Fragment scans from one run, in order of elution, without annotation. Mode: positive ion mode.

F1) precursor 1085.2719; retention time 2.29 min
Product m/z	RelativeIntensity
163.0391	21.3
164.0430	2.9
374.0769	19.4
377.0844	100.0
378.0879	15.3
379.0888	2.7
551.1240	19.2
551.6251	9.7
552.1270	4.5
747.1450	7.2
748.1490	2.9

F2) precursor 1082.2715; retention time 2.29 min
Product m/z	RelativeIntensity
163.0388	34.7
164.0417	3.2
355.1030	8.8
374.0766	16.0
375.0804	2.2
377.0846	100.0
378.0878	13.0
551.1229	19.2
551.6260	12.9
552.1252	4.7
747.1448	7.3
748.1461	2.7

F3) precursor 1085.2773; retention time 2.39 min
Product m/z	RelativeIntensity
163.0392	21.2
164.0427	2.9
355.1023	3.1
374.0749	5.3
377.0847	100.0
378.0879	17.5
379.0892	3.4
551.1226	4.4
551.6238	2.5
747.1451	6.2
748.1501	2.5

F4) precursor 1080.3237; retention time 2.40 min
Product m/z	RelativeIntensity
163.0392	86.5
164.0428	8.9
355.1025	32.4
356.1066	5.6
374.0765	8.4
377.0848	100.0
378.0885	10.6
551.1214	6.3
551.6212	3.8
747.1422	12.5
748.1492	4.6

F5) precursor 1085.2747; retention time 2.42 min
Product m/z	RelativeIntensity
163.0390	18.9
164.0431	3.4
355.1027	3.3
374.0762	3.6
377.0848	100.0
378.0884	16.1
379.0907	2.6
551.1222	3.3
747.1442	6.9
748.1448	2.2

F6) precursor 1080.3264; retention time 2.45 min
Product m/z	RelativeIntensity
163.0391	82.1
164.0431	7.4
355.1026	30.7
356.1069	3.8
374.0753	6.9
377.0847	100.0
378.0885	8.8
551.1202	5.0
551.6258	2.7
747.1426	10.3
748.1466	3.5

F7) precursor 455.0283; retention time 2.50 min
Product m/z	RelativeIntensity
107.0479	8.4
121.0296	11.2
123.0451	10.1
135.0452	9.9
139.0396	97.8
140.0439	6.3
145.0274	7.4
151.0429	7.9
163.0391	100.0
164.0427	8.3
232.9802	5.7
234.9695	12.5
250.9826	5.2
252.9793	32.9
273.0736	30.0
275.0951	8.7
276.9948	5.9
302.9915	6.9
330.9925	9.2
429.0767	6.1

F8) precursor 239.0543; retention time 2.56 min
Product m/z	RelativeIntensity
89.0405	9.1
107.0477	5.1
117.0335	15.5
124.9912	42.0
135.0448	51.2
136.0533	6.5
143.0021	61.3
145.0266	28.3
146.0306	5.8
161.0126	57.7
163.0399	100.0
164.0446	9.8
179.0219	21.9
185.0141	15.5
203.0208	17.2
206.0236	10.0
207.0195	6.4

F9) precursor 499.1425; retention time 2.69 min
Product m/z	RelativeIntensity
147.0411	4.9
163.0393	6.4
175.0352	4.6
177.0554	5.2
185.0431	5.3
187.1106	11.8
193.0495	4.7
305.0680	3.8
347.0924	96.5
348.0993	18.0
467.1179	4.9
497.1608	5.2
499.1416	100.0

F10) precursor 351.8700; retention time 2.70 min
Product m/z	RelativeIntensity
107.0490	3.3
117.0327	7.2
135.0436	12.3
145.0295	12.2
162.9949	3.2
163.0395	100.0
164.0436	5.4
181.0492	2.8
193.0495	3.9

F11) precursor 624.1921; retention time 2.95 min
Product m/z	RelativeIntensity
124.0395	2.4
145.0286	3.2
177.0548	24.3
178.0579	2.8
477.9911	3.4
540.0068	10.0
558.0166	3.1
622.0291	100.0

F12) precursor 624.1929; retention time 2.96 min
Product m/z	RelativeIntensity
124.0389	2.2
145.0290	3.9
177.0547	26.3
178.0585	2.6
321.0971	2.0
475.9956	2.0
477.9901	3.4
540.0057	9.2
558.0168	3.4
622.0286	100.0

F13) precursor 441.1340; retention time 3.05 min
Product m/z	RelativeIntensity
163.0382	35.3
237.0042	5.3
255.0202	5.5
309.0980	7.0
317.0741	7.9
441.1374	100.0

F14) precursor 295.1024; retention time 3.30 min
Product m/z	RelativeIntensity
85.0286	3.6
91.0540	2.8
97.0280	5.0
115.0398	4.0
119.0489	18.3
120.0551	2.5
120.0801	4.8
133.0482	5.0
147.0448	100.0
148.0477	10.3
163.0370	2.3
201.0529	2.2

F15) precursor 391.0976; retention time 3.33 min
Product m/z	RelativeIntensity
110.0722	27.5
120.0812	36.8
133.0982	27.0
137.0650	29.3
147.0410	24.6
151.0390	31.3
165.0074	22.9
201.0055	28.1
207.0645	28.7
219.0147	50.4
237.0290	100.0
255.0616	31.3
271.0620	72.2
347.0416	25.8
365.0562	27.5

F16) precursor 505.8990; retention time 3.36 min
Product m/z	RelativeIntensity
104.0532	8.3
110.0723	16.8
119.0493	5.5
136.0758	34.3
146.0632	8.1
174.0599	4.7
223.0770	6.0
223.1552	4.9
231.1009	4.2
231.1248	5.8
247.1309	5.0
251.0710	32.8
251.1467	3.9
252.0733	7.7
275.1234	7.7
277.0481	9.5
283.0970	31.8
309.0760	100.0
310.0789	11.8
327.0851	13.2
394.1761	4.9
472.1364	8.9

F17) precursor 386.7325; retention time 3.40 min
Product m/z	RelativeIntensity
72.0828	3.7
86.0957	3.8
91.0542	2.9
102.0544	3.7
119.0491	9.8
120.0801	3.0
147.0441	31.4
148.0465	4.9
149.0978	2.8
159.0735	6.2
175.0386	73.0
176.0419	5.0
179.0673	6.0
183.1117	2.7
187.0734	14.0
200.1375	5.6
207.0656	100.0
208.0692	15.2
244.0890	4.5
260.1967	5.3
301.1152	11.9
385.1827	3.0

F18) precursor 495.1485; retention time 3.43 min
Product m/z	RelativeIntensity
109.0322	2.0
119.0497	3.9
124.0388	14.2
127.0508	4.1
137.1003	2.3
145.0274	2.6
145.0501	2.3
147.0434	12.7
175.0390	20.3
176.0432	3.0
177.0539	17.6
178.0561	5.4
203.0220	2.3
207.0650	40.5
208.0684	12.0
231.0471	3.2
257.0324	2.1
312.1253	2.5
313.1242	2.4
331.1013	2.9
409.0775	2.4
495.1471	100.0

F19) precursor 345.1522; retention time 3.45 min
Product m/z	RelativeIntensity
129.1033	12.4
136.0782	4.2
145.0291	7.8
145.0986	4.6
163.0366	3.7
165.0871	4.4
173.1278	5.2
177.0527	8.0
183.0996	6.3
185.0438	6.3
187.1446	7.6
199.0594	6.1
203.0511	10.6
217.0751	7.9
218.0788	3.4
235.0806	8.4
236.0896	5.3
243.1060	3.4
259.0858	6.5
260.0871	4.1
277.0885	5.3
345.1529	100.0

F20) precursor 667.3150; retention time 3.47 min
Product m/z	RelativeIntensity
147.0419	7.4
163.0667	4.6
173.1264	5.3
177.0527	17.3
183.1056	3.9
207.0705	5.0
247.0773	7.3
271.0638	5.5
279.0966	6.2
293.1916	3.4
311.1293	4.9
345.1522	49.1
346.1561	9.7
357.1491	4.7
540.0084	7.9
558.0282	3.3
621.9474	4.0
622.0282	100.0
623.0276	17.0
624.0377	5.8
665.1728	4.3

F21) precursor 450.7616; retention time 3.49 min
Product m/z	RelativeIntensity
120.0818	3.6
121.0284	4.6
125.0968	2.1
137.0985	2.3
143.1018	2.5
147.0447	6.8
163.0349	2.1
177.0539	4.3
183.1158	3.6
215.0688	2.2
228.1407	2.0
234.1271	2.3
271.0576	7.5
286.0716	100.0
287.0718	19.0
288.0798	4.6
304.1674	2.2
448.3314	2.3

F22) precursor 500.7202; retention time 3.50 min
Product m/z	RelativeIntensity
123.0450	49.5
130.0495	27.7
141.1008	6.9
145.0278	6.5
147.0452	6.0
165.0541	9.1
169.0997	7.0
177.0534	26.6
179.0162	34.2
195.0116	7.6
222.1125	100.0
223.1161	14.2
282.1808	7.8
293.1850	53.8
294.1464	6.4
294.1902	10.3
349.1596	9.9
367.2710	7.1
376.1690	9.9
376.6747	8.2
463.2040	23.3
463.7012	12.1

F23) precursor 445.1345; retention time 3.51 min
Product m/z	RelativeIntensity
86.0967	2.3
120.0798	3.5
129.1033	4.0
141.0181	3.9
145.0288	28.7
146.0319	2.8
147.0451	4.9
149.0615	3.3
157.0597	2.0
177.0546	100.0
178.0586	12.1
229.1537	2.8
271.0601	2.7
286.0710	78.4
287.0743	8.1

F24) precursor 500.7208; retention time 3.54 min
Product m/z	RelativeIntensity
111.0425	2.8
123.0444	3.5
129.1015	2.8
137.0596	4.2
145.0284	10.7
159.0917	3.0
177.0544	100.0
178.0585	6.2
207.0647	2.9
222.1121	3.5
243.0987	4.2
287.0922	2.1
323.1124	31.1
324.1124	4.2

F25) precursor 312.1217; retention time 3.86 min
Product m/z	RelativeIntensity
117.0331	16.9
134.0353	2.1
145.0276	84.1
146.0310	7.3
149.0589	17.0
177.0538	100.0
178.0569	9.4

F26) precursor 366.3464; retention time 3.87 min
Product m/z	RelativeIntensity
98.0977	2.1
100.1122	100.0
101.1141	8.1
119.0467	2.1
120.0818	2.6
126.1269	11.7
177.0533	4.7
216.2423	4.3
236.9995	2.0
255.0200	2.8
276.2297	5.5
277.2385	2.5
321.2902	7.5
322.2870	2.1
366.3447	63.9

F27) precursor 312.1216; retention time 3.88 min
Product m/z	RelativeIntensity
89.0386	2.7
117.0331	23.1
134.0355	3.1
145.0275	100.0
146.0307	9.5
149.0588	20.0
177.0537	96.7
178.0573	8.9

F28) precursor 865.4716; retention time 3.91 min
Product m/z	RelativeIntensity
129.1011	31.6
147.0760	10.4
185.1629	11.5
207.0632	5.4
246.1441	10.3
326.1699	4.9
356.1893	6.4
374.1993	4.8
456.2830	10.4
502.2975	6.8
570.3215	12.9
736.3917	8.6
742.9022	7.1
743.4028	6.7
759.3978	8.6
759.9004	6.1
792.4385	8.2
792.9391	6.0
793.4478	4.6
856.9641	5.4
857.4610	5.6
865.4718	100.0

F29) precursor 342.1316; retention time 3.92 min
Product m/z	RelativeIntensity
91.0518	3.2
119.0290	2.5
119.0493	27.1
120.0536	3.5
147.0437	65.8
148.0457	5.4
157.0371	9.0
164.0407	2.1
167.0698	4.1
175.0379	100.0
176.0404	11.3
179.0695	8.7
207.0641	86.8
208.0670	6.3

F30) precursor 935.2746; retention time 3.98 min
Product m/z	RelativeIntensity
121.0283	28.6
157.1574	12.5
175.1677	9.9
177.0533	88.6
178.0570	9.9
243.0995	6.0
271.0578	47.6
272.0622	7.2
287.0891	7.0
289.0686	100.0
290.0733	15.1
305.0996	22.2
306.1024	3.5
313.0688	6.2
323.1104	87.3
324.1143	17.7
331.0800	3.8
433.1085	10.1
434.1169	4.0
485.1634	5.7
755.2141	7.1
917.2648	4.9

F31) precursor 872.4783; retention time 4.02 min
Product m/z	RelativeIntensity
129.1016	26.0
147.0432	6.6
147.0746	10.2
185.1638	11.1
246.1421	8.8
271.0580	9.9
293.0991	5.2
358.1693	6.2
456.2769	8.2
502.2932	7.2
570.3225	9.3
736.3967	6.6
749.9061	5.4
750.4106	4.9
766.4026	6.1
766.9042	5.7
799.4438	7.7
799.9423	6.5
864.4688	4.7
868.4935	18.2
869.5003	12.1
872.4785	100.0

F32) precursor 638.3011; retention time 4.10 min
Product m/z	RelativeIntensity
123.0427	3.8
165.0527	3.4
221.1262	3.0
222.1104	97.0
223.1140	13.2
236.1254	8.0
293.1831	96.2
294.1861	17.1
310.2091	2.2
456.2451	99.2
457.2406	39.8
458.2392	8.7
474.2555	100.0
475.2589	29.7
476.2608	4.6
638.3006	49.0

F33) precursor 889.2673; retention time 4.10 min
Product m/z	RelativeIntensity
111.0444	3.0
139.0379	5.6
147.0426	100.0
148.0459	9.7
165.0527	2.6
173.0582	2.5
213.0890	6.3
231.1009	3.2
257.0797	7.1
271.0571	51.6
272.0610	8.5
273.0722	12.1
275.0882	10.0
293.0992	98.0
294.1021	15.9
433.1091	11.3
434.1114	3.4
455.1494	3.1
725.1999	6.1
726.2035	2.9
885.4932	3.6
887.2526	3.2

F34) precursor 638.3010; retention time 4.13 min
Product m/z	RelativeIntensity
123.0425	4.5
165.0543	2.9
177.0527	11.9
221.1264	2.6
222.1101	100.0
223.1131	13.8
236.1255	9.2
293.1827	87.1
294.1859	15.7
310.2091	2.7
323.1092	6.4
456.2446	86.9
457.2390	33.7
458.2401	6.7
474.2551	86.3
475.2574	25.5
476.2605	3.2
638.2999	32.9

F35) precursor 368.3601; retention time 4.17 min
Product m/z	RelativeIntensity
100.1112	100.0
101.1141	5.3
126.1262	13.3
175.0380	2.3
278.2459	6.4
323.3026	5.8
366.3394	3.4
368.3597	73.8

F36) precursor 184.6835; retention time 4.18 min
Product m/z	RelativeIntensity
69.0701	2.2
72.0817	10.5
84.0806	21.8
85.0886	3.3
98.0949	4.2
100.1113	100.0
101.1161	6.5
126.1260	46.6
127.1309	3.8
143.1153	2.6

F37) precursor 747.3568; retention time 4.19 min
Product m/z	RelativeIntensity
85.0284	6.3
127.0380	9.3
129.1001	5.5
145.0474	33.5
147.0436	14.5
163.0577	23.3
165.1635	13.2
183.1716	21.6
189.1609	45.7
190.1630	5.8
207.1726	100.0
208.1754	14.9
225.1820	61.0
226.1862	12.3
243.1929	53.7
244.1966	7.7
261.2024	15.4
271.0550	10.2
272.0614	5.5
289.0680	8.1
293.0999	6.2
325.1060	10.7

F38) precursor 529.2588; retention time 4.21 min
Product m/z	RelativeIntensity
121.1005	2.5
129.1004	3.0
133.0983	2.8
136.0733	2.3
145.0488	2.0
147.1151	4.8
151.0370	2.2
159.1151	3.8
161.0948	3.1
173.1313	2.7
175.1457	4.5
177.0530	2.2
177.1252	4.5
189.1622	4.8
199.1446	7.1
217.1564	16.0
218.1600	2.6
235.1663	100.0
236.1699	15.7
237.1807	17.5
238.1842	2.5

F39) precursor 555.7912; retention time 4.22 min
Product m/z	RelativeIntensity
84.0795	10.7
86.0969	27.3
128.1051	6.6
129.1009	55.0
132.0999	8.0
136.0726	20.0
145.0275	11.5
147.0432	13.5
173.1261	100.0
174.1253	9.8
177.0529	30.9
201.1219	21.0
207.0630	30.6
211.1679	6.7
235.1683	8.3
245.1832	8.8
251.0999	9.7
292.1639	12.8
316.1456	34.0
517.2333	7.6
535.2413	10.7
553.2549	10.1

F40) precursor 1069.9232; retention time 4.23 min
Product m/z	RelativeIntensity
110.0704	19.7
130.0630	7.0
159.0896	15.5
175.1051	7.5
324.1254	8.9
349.1581	12.8
377.1521	37.5
435.2199	6.3
448.1891	16.6
563.2136	57.5
564.2170	17.1
1026.4003	7.7
1026.6515	6.6
1049.4686	5.9
1051.1709	10.3
1051.4204	6.5
1051.6670	6.2
1065.4169	9.2
1065.6658	12.3
1065.9166	9.0
1066.1729	8.0
1069.9229	100.0

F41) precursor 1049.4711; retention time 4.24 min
Product m/z	RelativeIntensity
136.0728	0.9
177.0514	0.5
205.0945	0.8
207.0657	0.6
273.1200	1.6
301.1137	1.4
318.1424	0.7
344.1641	0.6
644.2797	0.6
661.2996	1.3
662.3024	0.5
1021.4803	0.8
1022.4780	0.6
1046.5396	0.9
1047.5337	0.6
1049.4706	100.0

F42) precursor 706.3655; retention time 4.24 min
Product m/z	RelativeIntensity
86.0945	10.8
120.0792	33.4
129.1003	33.2
177.0514	28.8
205.1155	26.2
207.0626	14.3
325.1042	11.7
486.2510	37.7
486.7530	17.3
607.3145	11.4
635.8179	18.0
648.3441	10.8
655.3373	15.1
678.8432	13.5
679.3395	17.9
679.8561	14.5
680.3563	13.2
692.8412	100.0
693.3456	77.9
693.8427	32.3
704.4291	24.9
706.3638	52.2

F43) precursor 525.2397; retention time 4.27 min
Product m/z	RelativeIntensity
129.1020	11.2
136.0747	100.0
137.0722	5.9
146.0586	13.9
147.0426	9.4
159.0889	7.1
175.0384	21.2
181.0941	26.3
207.0629	71.8
208.0668	8.3
209.0905	18.2
235.1683	13.3
273.1211	19.9
274.1253	5.6
301.1197	5.7
344.1703	9.0
361.1982	6.2
398.3403	28.9
399.3386	9.1
492.2508	11.2
522.7475	6.6
523.3043	11.2

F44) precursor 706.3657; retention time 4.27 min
Product m/z	RelativeIntensity
86.0953	9.8
120.0795	22.4
129.1007	23.2
136.0739	9.8
137.0524	8.7
145.0495	7.9
147.0772	11.6
167.0664	13.5
177.0507	15.3
205.1176	7.4
207.0597	9.6
325.1084	13.0
339.1178	7.5
607.3084	10.3
626.8276	7.7
678.8558	11.7
680.3528	9.8
692.8456	36.6
693.3388	27.4
693.8391	11.3
704.4263	100.0
706.3672	18.7

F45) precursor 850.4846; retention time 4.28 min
Product m/z	RelativeIntensity
110.0704	0.7
120.0789	1.1
129.0994	0.9
136.0742	0.7
147.0424	0.7
159.0893	1.5
207.0622	2.0
237.1846	0.6
275.0897	0.7
321.0883	0.8
377.1526	1.2
563.2104	2.1
847.3942	0.7
847.4457	1.2
848.4749	1.5
850.4851	100.0

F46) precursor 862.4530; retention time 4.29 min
Product m/z	RelativeIntensity
145.0480	0.6
862.4526	100.0

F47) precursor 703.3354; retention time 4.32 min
Product m/z	RelativeIntensity
85.0288	11.5
91.0388	2.1
97.0285	3.3
109.0267	2.2
127.0383	18.3
129.0989	2.4
145.0489	71.6
146.0535	4.3
163.0594	39.4
163.1474	19.3
181.1583	39.9
182.1625	5.8
199.1682	100.0
200.1713	12.8
217.1777	4.2
289.0940	3.4
325.1109	12.5
326.1149	2.4
351.0869	4.4
383.1136	5.2

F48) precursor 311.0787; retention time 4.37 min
Product m/z	RelativeIntensity
92.0494	16.4
108.0440	37.5
110.0596	3.4
125.0582	2.5
127.0493	3.9
141.0521	3.3
154.0596	8.7
155.0676	8.3
156.0103	36.5
156.0757	100.0
157.0779	5.6
173.0572	7.8
218.0221	7.8
230.0780	4.6
245.1015	11.0
311.0791	22.7

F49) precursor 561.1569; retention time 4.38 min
Product m/z	RelativeIntensity
119.0496	2.2
147.0437	7.6
163.0374	8.7
175.0376	38.3
176.0416	5.1
207.0638	100.0
208.0665	15.9
217.1572	2.2
235.1658	2.1

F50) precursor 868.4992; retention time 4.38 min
Product m/z	RelativeIntensity
116.0707	1.0
120.0795	1.3
127.0400	0.7
129.0555	0.5
136.0746	1.0
145.0481	2.0
163.0586	1.5
177.0533	1.1
187.1467	0.5
207.0645	0.7
311.0775	1.2
325.1127	1.2
362.2295	0.6
378.3148	1.5
850.4944	1.0
851.4928	0.6
864.4568	2.4
865.4659	2.9
866.3422	0.6
866.4828	7.3
868.5001	100.0

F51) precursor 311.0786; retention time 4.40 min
Product m/z	RelativeIntensity
92.0489	19.2
108.0436	35.2
109.0475	2.5
110.0602	3.2
120.0559	2.3
125.0580	4.1
127.0492	3.4
141.0529	5.2
154.0589	10.0
155.0677	7.7
156.0103	37.7
156.0758	100.0
157.0121	2.4
157.0783	6.6
173.0571	8.7
218.0206	7.3
230.0780	3.5
245.1012	11.9
311.0792	17.5

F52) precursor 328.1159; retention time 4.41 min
Product m/z	RelativeIntensity
89.0379	3.9
117.0323	24.5
119.0838	2.5
134.0337	2.5
145.0272	96.6
146.0295	9.4
149.0589	16.6
177.0533	100.0
178.0558	7.5

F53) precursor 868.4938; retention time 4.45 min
Product m/z	RelativeIntensity
866.4788	17.9
868.4951	100.0

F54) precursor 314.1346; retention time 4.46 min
Product m/z	RelativeIntensity
91.0534	3.0
93.0687	6.2
98.9732	2.2
103.0537	8.7
105.0431	2.7
117.0322	15.2
121.0631	71.9
122.0661	6.5
145.0262	78.9
146.0307	8.0
149.0577	14.4
158.9948	2.1
177.0058	2.4
177.0521	100.0
178.0560	8.6
194.0774	2.4
213.0047	2.7
219.0150	3.2
237.0245	5.1
279.0338	3.3
312.2624	4.0
314.1341	4.4

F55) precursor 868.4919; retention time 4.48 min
Product m/z	RelativeIntensity
866.4756	2.8
868.4919	100.0

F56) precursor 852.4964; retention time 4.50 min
Product m/z	RelativeIntensity
850.4807	4.5
852.4967	100.0

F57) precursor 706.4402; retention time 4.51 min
Product m/z	RelativeIntensity
704.4255	0.8
706.4407	100.0

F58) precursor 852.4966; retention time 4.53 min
Product m/z	RelativeIntensity
850.4800	0.9
852.4976	100.0

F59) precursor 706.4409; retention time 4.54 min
Product m/z	RelativeIntensity
704.4232	0.8
706.4407	100.0

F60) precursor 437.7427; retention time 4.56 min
Product m/z	RelativeIntensity
71.0482	2.8
85.0279	3.7
98.0958	4.6
129.0543	11.8
130.0584	2.7
147.0603	3.5
153.0531	2.5
237.0260	2.9
239.0837	2.2
308.6686	2.9
317.6796	12.9
318.1904	2.4
380.3319	2.1
398.3367	100.0
399.3394	31.7
400.3438	5.6
437.7446	20.1

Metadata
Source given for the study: food metagenome
Acquired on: maXis
Preparation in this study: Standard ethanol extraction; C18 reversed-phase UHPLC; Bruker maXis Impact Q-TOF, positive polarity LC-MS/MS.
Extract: ethanol
Method: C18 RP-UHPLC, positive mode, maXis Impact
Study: GFOP - Food - Plate12 fruit vegetable
Keywords: Global FoodOmics, food, fruit, vegetable, GFOP, metabolome
Repository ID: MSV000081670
